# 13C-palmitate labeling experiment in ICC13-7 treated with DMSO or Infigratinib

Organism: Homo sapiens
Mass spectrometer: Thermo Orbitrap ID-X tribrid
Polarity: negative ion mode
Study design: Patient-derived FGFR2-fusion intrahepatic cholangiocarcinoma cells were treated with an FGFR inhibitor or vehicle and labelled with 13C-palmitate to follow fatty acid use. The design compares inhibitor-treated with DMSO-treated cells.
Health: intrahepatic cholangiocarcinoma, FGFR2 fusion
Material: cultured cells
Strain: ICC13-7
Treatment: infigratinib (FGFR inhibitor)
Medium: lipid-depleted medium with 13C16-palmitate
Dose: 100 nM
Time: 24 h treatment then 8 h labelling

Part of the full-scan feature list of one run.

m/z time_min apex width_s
182.010 3.13 1.0e5 9
117.929 3.15 3.9e5 15
133.992 3.15 2.8e5 6
198.036 3.15 1.7e5 7
157.087 3.15 8.9e4 15
202.081 3.15 8.3e4 4
248.023 3.17 2.9e5 11
115.078 3.17 1.5e5 9
145.051 3.17 1.5e5 10
103.040 3.17 1.4e5 13
141.092 3.17 1.1e5 17
159.103 3.18 2.0e5 6
159.103 3.20 5.7e5 9
136.991 3.20 1.3e5 6
129.056 3.22 8.3e5 23
128.018 3.22 1.2e5 9
175.043 3.24 1.2e6 4
101.061 3.24 1.1e6 4
82.954 3.24 1.0e6 9
159.103 3.24 6.7e5 4
117.929 3.24 4.2e5 7
169.018 3.24 4.1e5 8
194.906 3.24 1.1e5 7
185.118 3.24 8.7e4 10
171.066 3.24 8.2e4 9
115.077 3.25 9.7e5 5
172.062 3.25 4.8e5 8
204.070 3.28 6.8e5 13
192.067 3.28 5.1e5 5
87.045 3.28 4.4e5 7
198.036 3.28 3.6e5 13
241.073 3.28 1.9e5 20
371.059 3.28 1.9e5 15
94.030 3.28 9.0e4 9
99.009 3.28 8.6e4 9
134.895 3.29 9.8e5 15
101.061 3.31 8.5e5 11
209.046 3.31 2.7e5 13
66.959 3.31 2.0e5 11
182.879 3.31 9.4e4 8
178.051 3.33 9.9e5 8
146.028 3.35 3.2e5 9
79.957 3.35 1.5e5 15
96.970 3.35 9.9e4 74
115.078 3.35 9.9e4 9
174.023 3.35 8.4e4 12
171.114 3.35 8.4e4 12
212.002 3.35 8.3e4 9
117.929 3.37 4.0e5 13
127.077 3.37 1.7e5 4
76.970 3.39 1.7e6 35
186.063 3.39 1.3e6 4
234.081 3.39 9.2e5 9
236.087 3.39 5.6e5 11
176.039 3.39 3.9e5 7
192.034 3.39 2.3e5 15
259.076 3.39 1.3e5 9
128.018 3.39 1.2e5 15
243.146 3.39 1.1e5 11
155.057 3.39 1.1e5 7
227.997 3.39 1.1e5 11
144.030 3.39 9.7e4 4
127.076 3.40 7.0e5 7
103.040 3.43 1.4e6 4
133.087 3.43 8.4e5 6
242.013 3.43 7.5e5 9
262.579 3.43 7.1e5 9
192.049 3.43 6.4e5 7
188.093 3.43 5.6e5 5
131.071 3.43 5.6e5 3
289.119 3.43 5.5e5 9
144.067 3.43 5.0e5 4
303.142 3.43 4.6e5 9
187.084 3.43 3.9e5 9
187.098 3.43 3.1e5 4
105.056 3.43 2.6e5 4
229.069 3.43 2.6e5 9
184.009 3.43 2.4e5 10
126.056 3.43 2.2e5 4
171.103 3.43 2.1e5 5
204.036 3.43 2.0e5 11
177.057 3.43 2.0e5 4
161.082 3.43 1.9e5 8
129.092 3.43 1.9e5 26
229.131 3.43 1.8e5 9
137.036 3.43 1.7e5 3
261.091 3.43 1.7e5 9
169.098 3.43 1.4e5 12
211.098 3.43 1.3e5 11
109.041 3.43 1.3e5 3
385.195 3.43 1.2e5 13
169.062 3.43 1.2e5 4
272.136 3.43 1.1e5 11
160.044 3.43 1.1e5 6
87.009 3.43 1.0e5 7
137.072 3.43 9.5e4 7
118.927 3.43 8.4e4 6
343.148 3.43 8.3e4 11
144.030 3.43 8.2e4 4
190.054 3.44 1.4e6 6
113.036 3.44 1.2e6 4
116.929 3.44 1.1e6 7
197.028 3.44 9.5e5 4
133.087 3.44 9.3e5 4
156.052 3.44 9.0e5 4
147.066 3.44 3.0e5 7
187.109 3.44 1.8e5 8
175.098 3.44 1.7e5 7
147.103 3.44 8.7e4 4
76.970 3.46 1.2e6 9
116.043 3.46 9.5e5 4
145.087 3.46 8.1e5 7
156.052 3.46 8.0e5 4
227.090 3.46 6.6e5 9
143.071 3.46 5.5e5 4
141.056 3.46 5.0e5 5
103.040 3.46 4.9e5 4
144.046 3.46 4.8e5 3
71.050 3.46 4.7e5 9
155.057 3.46 4.7e5 3
127.076 3.46 4.1e5 4
75.009 3.46 3.9e5 7
270.096 3.46 3.6e5 9
301.163 3.46 3.5e5 9
185.013 3.46 3.5e5 4
143.057 3.46 3.2e5 12
178.047 3.46 3.1e5 4
344.169 3.46 3.0e5 9
100.004 3.46 3.0e5 6
173.082 3.46 2.9e5 7
97.030 3.46 2.7e5 6
189.068 3.46 2.5e5 3
373.195 3.46 2.4e5 13
188.035 3.46 2.2e5 4
170.050 3.46 2.1e5 6
164.050 3.46 2.0e5 5
299.122 3.46 1.7e5 9
332.169 3.46 1.5e5 11
222.044 3.46 1.5e5 7
259.116 3.46 1.4e5 11
139.051 3.46 1.3e5 4
217.108 3.46 1.2e5 9
171.057 3.46 1.2e5 6
157.073 3.46 1.2e5 4
387.174 3.46 1.2e5 9
428.201 3.46 1.2e5 11
89.024 3.46 1.2e5 66
192.026 3.46 1.1e5 6
457.228 3.46 9.8e4 15
189.113 3.46 9.6e4 4
183.012 3.46 9.2e4 5
192.021 3.46 9.0e4 3
178.065 3.46 8.7e4 7
175.043 3.48 1.7e6 5
115.076 3.48 1.6e6 15
184.020 3.48 8.0e5 4
134.895 3.48 7.9e5 7
133.042 3.48 5.6e5 4
101.061 3.48 5.4e5 10
177.032 3.48 4.7e5 4
159.066 3.48 2.4e5 13
136.892 3.48 2.3e5 15
141.924 3.48 2.3e5 7
202.077 3.48 1.5e5 4
111.009 3.48 1.5e5 4
190.020 3.48 1.4e5 6
180.034 3.48 1.3e5 4
157.051 3.48 8.6e4 17
258.096 3.50 1.1e6 9
73.030 3.50 7.1e5 9
215.090 3.50 4.1e5 11
375.175 3.50 2.0e5 15
416.201 3.50 1.7e5 15
143.108 3.51 2.6e5 31
132.012 3.51 1.9e5 4
129.019 3.51 9.9e4 6
119.071 3.53 1.7e6 5
71.025 3.53 1.1e5 6
403.120 3.53 1.1e5 15
421.130 3.53 9.4e4 11
134.895 3.55 7.4e5 11
117.929 3.55 2.4e5 4
135.945 3.55 1.3e5 12
129.056 3.55 1.2e5 18
157.123 3.55 1.1e5 15
176.043 3.55 8.2e4 7
189.034 3.57 2.0e5 9
94.981 3.57 1.2e5 11
193.054 3.57 9.2e4 22
115.077 3.58 8.6e5 7
194.906 3.58 1.2e5 9
129.019 3.58 1.0e5 11
212.075 3.61 9.3e5 68
71.025 3.61 3.3e5 29
95.980 3.61 1.5e5 48
176.043 3.61 1.0e5 11
100.986 3.61 9.5e4 11
147.041 3.61 9.2e4 7
117.929 3.62 2.8e5 13
115.004 3.62 2.3e5 4
101.061 3.62 1.9e5 7
115.076 3.66 6.9e5 9
136.892 3.66 1.3e5 7
127.076 3.68 8.9e4 9
116.929 3.69 1.4e6 5
178.051 3.69 4.5e5 7
101.061 3.69 3.4e5 15
141.924 3.69 1.8e5 9
207.069 3.72 1.0e6 9
94.981 3.72 1.1e5 9
213.078 3.72 8.3e4 16
115.076 3.73 9.0e5 7
110.976 3.73 5.8e5 15
115.004 3.73 3.9e5 4
194.906 3.73 1.5e5 9
119.071 3.75 7.2e5 11
180.058 3.75 2.5e5 9
129.092 3.75 8.1e4 17
182.013 3.77 1.0e6 11
110.976 3.77 2.1e5 11
76.970 3.79 1.6e6 20
117.929 3.79 2.7e5 14
194.906 3.79 1.7e5 18
103.040 3.79 1.5e5 6
136.892 3.79 1.3e5 14
176.047 3.79 1.2e5 9
135.945 3.79 8.9e4 16
143.108 3.81 2.2e5 18
127.076 3.81 1.5e5 18
126.905 3.81 1.1e5 13
161.914 3.81 1.1e5 24
100.986 3.81 9.8e4 5
207.069 3.83 9.7e5 14
115.076 3.83 7.5e5 9
101.061 3.83 2.0e5 5
157.123 3.83 9.4e4 7
178.051 3.84 6.5e5 9
180.058 3.84 3.4e5 17
141.924 3.84 1.4e5 8
117.929 3.84 1.1e5 6
101.061 3.87 2.0e5 7
176.043 3.87 9.0e4 4
175.043 3.88 9.0e5 4
115.040 3.88 3.0e5 9
133.051 3.88 1.1e5 18
82.954 3.90 1.4e6 14
289.102 3.90 1.9e5 16
100.986 3.90 1.1e5 45
147.066 3.90 1.1e5 8
119.071 3.92 4.3e5 5
115.004 3.92 3.4e5 18
218.103 3.94 1.3e6 7
115.076 3.94 6.0e5 11
333.091 3.94 9.2e4 47
176.043 3.94 9.0e4 11
116.929 3.96 1.0e6 7
178.051 3.98 5.1e5 8
119.071 3.98 3.9e5 14
129.056 3.98 1.3e5 19
157.123 3.98 9.8e4 36
123.989 3.98 8.7e4 26
115.040 3.99 5.8e5 18
110.976 4.02 5.3e5 14
110.976 4.03 1.9e5 9
147.066 4.03 1.3e5 7
161.914 4.03 1.3e5 18
76.970 4.06 1.5e6 16
289.102 4.06 2.2e5 9
96.977 4.06 9.0e4 56
110.976 4.07 5.1e5 9
178.051 4.07 4.5e5 13
218.103 4.09 1.6e6 29
134.895 4.09 4.0e5 25
117.929 4.09 2.6e5 24
103.040 4.09 1.8e5 6
198.036 4.09 1.0e5 16
216.854 4.09 8.6e4 109
121.029 4.11 1.1e6 7
116.929 4.11 1.1e6 5
115.040 4.11 8.7e5 9
115.076 4.11 5.0e5 14
119.071 4.11 3.4e5 9
115.004 4.11 2.0e5 18
126.905 4.11 1.7e5 23
194.906 4.11 1.4e5 5
182.013 4.13 4.7e5 11
121.029 4.14 8.6e5 7
134.895 4.14 2.0e5 7
117.929 4.14 1.1e5 9
176.043 4.14 9.5e4 5
121.029 4.17 1.6e6 9
212.075 4.17 8.7e5 23
143.108 4.17 1.8e5 26
204.070 4.17 1.7e5 38
193.054 4.17 1.0e5 17
115.040 4.18 5.7e5 11
110.976 4.21 3.0e5 9
180.058 4.21 9.4e4 17
176.043 4.21 9.0e4 7
116.928 4.22 1.2e6 5
182.013 4.22 1.7e5 9
121.029 4.24 8.5e5 11
87.045 4.24 3.9e5 9
87.009 4.24 2.2e5 23
134.047 4.24 1.6e5 8
281.099 4.24 1.3e5 45
116.928 4.26 1.1e6 6
175.043 4.26 1.1e6 6
119.071 4.26 2.6e5 7
127.076 4.26 2.2e5 5
146.028 4.26 2.0e5 12
76.970 4.28 1.5e6 11
115.040 4.28 1.2e6 7
115.076 4.28 3.8e5 22
234.081 4.28 1.9e5 25
194.906 4.28 1.8e5 16
126.905 4.28 1.5e5 9
236.087 4.28 1.1e5 16
119.071 4.30 2.9e5 13
146.028 4.30 2.3e5 15
147.066 4.30 1.5e5 38
126.905 4.30 8.1e4 7
115.040 4.32 1.3e6 9
85.030 4.32 4.8e5 43
127.076 4.32 2.2e5 13
145.051 4.32 9.7e4 18
161.914 4.33 2.2e5 4
131.071 4.33 8.3e4 16
115.040 4.36 1.5e6 3
193.054 4.36 1.3e5 12
213.078 4.36 8.1e4 7
115.040 4.37 1.5e6 8
161.914 4.37 2.1e5 10
186.114 4.37 1.2e5 7
123.989 4.39 1.2e5 19
190.054 4.41 2.4e5 4
117.929 4.41 2.2e5 9
119.071 4.41 2.2e5 9
141.924 4.41 2.1e5 4
129.056 4.41 9.1e4 9
145.087 4.41 8.1e4 36
186.114 4.43 1.3e5 4
193.054 4.43 9.7e4 4
115.040 4.44 1.6e6 4
121.029 4.47 3.9e5 7
186.114 4.47 1.5e5 13
191.028 4.47 1.0e5 9
312.172 4.47 9.0e4 27
116.929 4.48 1.3e6 4
134.895 4.48 3.1e5 20
194.906 4.48 1.4e5 6
143.108 4.48 1.1e5 9
122.976 4.48 9.2e4 16
146.966 4.51 1.2e5 7
182.013 4.51 9.2e4 10
89.024 4.51 8.4e4 43
141.924 4.52 2.2e5 11
166.018 4.52 1.3e5 7
134.047 4.54 4.0e5 26
190.054 4.54 2.5e5 13
175.043 4.56 1.5e6 4
191.028 4.56 8.5e4 4
117.929 4.58 2.3e5 7
134.895 4.59 2.1e5 7
76.970 4.62 1.4e6 9
123.989 4.62 1.4e5 9
191.028 4.62 1.0e5 7
122.976 4.62 9.8e4 4
87.009 4.65 5.8e5 25
194.906 4.65 1.4e5 4
146.966 4.67 1.4e5 9
161.914 4.70 4.0e5 11
122.976 4.70 9.9e4 9
194.906 4.73 1.7e5 4
146.966 4.73 1.5e5 8
123.989 4.73 1.4e5 16
193.054 4.73 1.3e5 18
274.060 4.73 9.8e4 47
154.037 4.73 8.1e4 13
100.986 4.73 8.1e4 9
116.928 4.74 1.2e6 7
134.895 4.74 2.0e5 7
76.970 4.80 1.5e6 20
121.030 4.80 2.2e5 7
89.024 4.80 1.1e5 13
122.976 4.82 1.2e5 4
127.076 4.82 1.0e5 29
145.051 4.82 9.6e4 13
121.029 4.84 2.6e5 16
143.108 4.84 1.2e5 9
312.172 4.84 1.0e5 7
115.040 4.85 1.7e6 7
141.924 4.85 2.0e5 7
194.906 4.85 1.7e5 7
147.066 4.85 1.1e5 7
73.030 4.88 5.1e5 11
115.076 4.88 2.3e5 15
176.043 4.91 1.5e5 38
116.929 4.93 1.6e6 5
111.020 4.93 1.6e5 9
